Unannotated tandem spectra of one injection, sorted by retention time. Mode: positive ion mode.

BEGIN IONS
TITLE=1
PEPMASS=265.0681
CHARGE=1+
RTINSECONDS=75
265.0681 100
122.0716 11
86.0966 10
103.0389 10
72.0447 6
111.0445 6
103.0755 6
247.1077 5
220.0972 5
110.0720 5
128.1382 5
END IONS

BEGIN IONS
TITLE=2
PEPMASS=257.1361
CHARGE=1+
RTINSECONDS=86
257.1360 100
89.0597 17
239.1252 10
114.1279 7
84.9599 7
111.0807 7
120.1249 6
153.0502 6
210.8956 5
67.0481 5
END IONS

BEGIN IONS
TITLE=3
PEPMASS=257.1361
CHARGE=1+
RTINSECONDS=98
257.1358 100
89.0596 16
239.1253 13
133.0860 8
99.0442 7
239.1487 7
86.0964 6
245.8888 5
165.0915 5
247.8081 5
97.8757 5
105.9540 4
END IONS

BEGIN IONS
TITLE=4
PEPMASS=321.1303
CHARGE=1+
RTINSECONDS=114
321.1302 100
278.1135 17
86.0964 11
241.1431 10
260.1030 9
110.0717 7
83.0846 6
90.9767 6
225.1593 6
290.7971 6
61.0452 6
57.0199 6
79.0988 5
END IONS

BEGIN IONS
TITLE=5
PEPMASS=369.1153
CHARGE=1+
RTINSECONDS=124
369.1151 100
86.0964 11
70.0654 10
91.8891 10
84.0808 7
110.0713 6
145.0863 6
129.1021 6
353.1818 5
179.0103 5
223.2043 5
116.0707 5
168.9942 4
95.0591 4
95.0384 4
55.0694 4
END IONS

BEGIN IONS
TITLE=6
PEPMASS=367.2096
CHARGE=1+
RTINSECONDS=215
367.2089 100
99.0441 9
133.1013 7
125.0964 6
349.2004 6
123.0805 6
91.8877 5
81.0700 5
107.0855 5
109.0647 5
111.0802 4
121.1012 4
99.0805 4
105.0699 4
181.1220 4
127.0760 4
167.1063 4
95.0855 4
126.0919 4
119.0854 4
135.0806 4
93.0700 4
71.0494 3
130.0239 3
171.1548 3
151.0757 3
306.1313 3
145.1012 3
END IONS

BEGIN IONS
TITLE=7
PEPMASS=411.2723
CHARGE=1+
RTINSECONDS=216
411.2713 100
351.2513 13
287.1399 13
99.0442 12
127.0759 10
85.0649 9
91.8891 8
133.1016 8
81.0701 8
95.0857 8
159.1171 7
127.1123 7
121.1014 7
217.0813 7
161.0961 6
119.0860 6
149.0965 6
125.0963 6
89.0601 6
147.1170 6
109.1014 6
211.1331 5
135.0807 5
107.0856 5
129.1026 5
167.1070 5
245.1287 5
95.0492 5
END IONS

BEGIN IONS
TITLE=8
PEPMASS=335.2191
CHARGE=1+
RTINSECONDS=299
335.2190 100
95.0855 7
90.9765 6
135.1169 4
99.0442 3
81.0700 3
97.0648 3
91.8883 3
84.0808 3
317.2940 3
319.0710 3
283.3378 3
111.0804 3
196.1658 2
264.7051 2
98.0681 2
109.1012 2
274.8315 2
101.0598 2
80.1149 2
71.0858 2
90.0871 2
91.0542 2
74.1051 2
69.0702 2
76.0855 2
END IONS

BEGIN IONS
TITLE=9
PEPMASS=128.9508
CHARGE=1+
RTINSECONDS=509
87.0040 100
113.9638 61
77.9989 15
96.0093 9
86.0064 6
111.9684 5
END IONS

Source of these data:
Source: Homo sapiens
Acquired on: Q Exactive
Preparation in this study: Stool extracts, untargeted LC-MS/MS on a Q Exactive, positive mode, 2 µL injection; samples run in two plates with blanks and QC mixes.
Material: stool
Method: positive mode, Q Exactive
Clinical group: schizophrenia
Title: Schizophrenia and aging study
Tags: Metabolomics, Stool, LC/MS
MassIVE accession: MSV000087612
